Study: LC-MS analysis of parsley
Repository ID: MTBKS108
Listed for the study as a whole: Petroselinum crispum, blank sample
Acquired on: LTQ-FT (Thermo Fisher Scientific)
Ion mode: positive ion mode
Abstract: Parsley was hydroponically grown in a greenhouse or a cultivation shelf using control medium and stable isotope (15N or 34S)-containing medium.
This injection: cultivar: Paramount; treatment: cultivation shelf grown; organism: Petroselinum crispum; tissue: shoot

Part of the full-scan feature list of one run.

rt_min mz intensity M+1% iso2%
9.93 597.8854 5.3e4 - -
9.93 555.9100 5.2e4 - -
9.93 749.4236 5.0e4 - -
9.93 559.8855 4.6e4 - -
9.93 469.9243 4.3e4 - -
9.93 394.9038 3.9e4 - -
9.93 468.9266 3.8e4 - -
9.96 1125.8714 1.4e5 - -
9.96 845.0779 1.1e5 - -
9.96 613.6920 1.1e5 - -
9.96 519.5871 1.1e5 67 -
9.96 846.0718 1.1e5 - -
9.96 483.7224 1.0e5 - -
9.96 450.5056 9.7e4 - -
9.96 481.7787 9.6e4 - -
9.96 480.4917 9.6e4 - -
9.96 841.1257 9.5e4 - -
9.96 966.1216 9.4e4 - -
9.96 266.0174 9.3e4 - -
9.96 482.1015 9.0e4 - -
9.96 564.7202 8.8e4 - -
9.96 615.7930 8.7e4 - -
9.96 960.9594 7.5e4 - -
9.96 751.7725 7.4e4 - -
9.96 957.1246 7.2e4 - -
9.96 840.1433 7.0e4 - -
9.96 562.5124 6.4e4 - -
9.96 1129.4074 6.3e4 - -
9.96 213.0183 6.3e4 - -
9.96 234.9613 5.8e4 - -
9.96 425.2962 5.8e4 - -
9.96 448.2601 5.6e4 - -
9.96 611.6053 5.6e4 - -
9.96 281.9936 5.2e4 - -
9.96 750.9880 5.0e4 - -
9.96 564.2772 5.0e4 - -
9.96 441.9293 4.8e4 - -
9.96 516.7261 4.7e4 - -
9.96 449.9421 4.7e4 - -
9.96 520.9663 4.6e4 - -
